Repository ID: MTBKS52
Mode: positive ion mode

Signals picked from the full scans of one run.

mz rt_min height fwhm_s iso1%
522.468 15.14 3.9e1 11 -
540.508 15.14 3.8e1 6 -
610.582 15.14 3.2e1 12 -
638.610 15.14 3.1e1 9 29
592.531 15.14 3.0e1 6 -
644.555 15.14 2.5e1 10 -
518.438 15.14 2.2e1 4 -
567.532 15.14 1.8e1 8 -
578.527 15.15 4.6e1 5 -
523.464 15.15 2.8e1 3 -
549.481 15.15 2.3e1 6 -
558.476 15.15 1.7e1 5 -
140.995 15.15 9.1e1 26 -
165.989 15.15 4.7e1 23 -
632.569 15.15 3.5e1 13 -
688.607 15.15 2.0e1 5 -
534.454 15.16 5.3e1 6 -
542.169 15.16 4.0e1 4 -
532.444 15.16 2.9e1 5 -
552.509 15.17 4.7e1 12 -
606.557 15.17 4.3e1 8 -
590.510 15.17 3.6e1 4 -
117.963 15.17 2.8e1 13 -
596.564 15.18 3.4e1 8 -
510.351 15.18 2.8e1 5 -
533.436 15.18 1.7e1 4 -
521.450 15.18 1.7e1 3 -
600.378 15.19 6.1e1 4 -
515.322 15.19 4.2e1 5 -
496.449 15.19 4.1e1 14 -
575.498 15.19 2.0e1 5 -
156.992 15.19 2.0e1 14 -
566.524 15.20 4.9e1 14 -
636.584 15.20 3.9e1 5 -
660.591 15.20 2.6e1 5 -
586.483 15.20 2.5e1 6 -
558.462 15.20 2.3e1 6 -
871.416 15.20 3.2e1 6 -
652.598 15.20 2.8e1 5 -
614.512 15.20 1.7e1 4 -
594.548 15.21 4.3e1 8 -
467.251 15.21 3.8e1 3 -
567.518 15.21 2.3e1 4 -
516.326 15.21 2.0e1 5 -
709.069 15.21 2.0e1 5 -
158.970 15.21 1.9e1 5 -
554.393 15.21 1.7e1 5 -
631.551 15.21 1.7e1 4 -
634.576 15.22 4.2e1 11 -
101.014 15.22 3.9e1 25 -
138.982 15.22 3.7e1 17 -
110.022 15.22 3.2e1 24 -
492.418 15.22 2.4e1 7 -
672.586 15.22 2.4e1 7 -
587.487 15.22 1.7e1 5 -
625.581 15.22 1.5e1 3 -
550.493 15.23 6.8e1 9 -
186.980 15.23 6.1e1 5 -
508.229 15.23 5.8e1 3 -
101.512 15.23 4.3e1 32 -
658.567 15.23 2.6e1 7 -
589.507 15.23 2.2e1 8 -
484.455 15.23 2.0e1 10 -
504.415 15.23 1.7e1 7 -
829.438 15.24 7.8e1 11 66
538.490 15.24 5.5e1 8 -
223.982 15.24 5.4e1 17 -
576.507 15.24 5.0e1 11 -
608.553 15.24 4.4e1 7 -
534.464 15.24 4.3e1 4 -
546.460 15.24 3.6e1 8 56
664.624 15.24 3.0e1 6 -
644.564 15.24 2.6e1 2 -
767.392 15.24 2.4e1 4 -
600.494 15.24 2.4e1 5 -
553.508 15.24 2.1e1 5 -
592.539 15.25 5.5e1 8 -
526.494 15.25 4.1e1 9 -
146.978 15.25 2.8e1 4 -
472.310 15.25 2.0e1 7 -
521.438 15.25 1.9e1 6 -
113.520 15.25 1.9e1 4 -
115.969 15.26 6.4e1 23 -
145.956 15.26 5.1e1 19 -
560.474 15.26 4.1e1 11 -
637.590 15.26 2.6e1 8 -
506.436 15.26 2.5e1 7 -
146.984 15.26 2.3e1 4 -
573.466 15.26 1.7e1 2 -
536.478 15.26 5.8e1 16 -
604.534 15.26 4.2e1 4 -
574.495 15.26 4.2e1 9 -
142.993 15.26 3.9e1 5 -
535.461 15.26 2.2e1 8 -
542.537 15.26 1.7e1 3 -
991.421 15.26 1.6e1 5 -
243.877 15.27 8.1e1 27 -
799.466 15.27 7.7e1 6 -
471.293 15.27 6.8e1 8 -
607.548 15.27 2.5e1 4 -
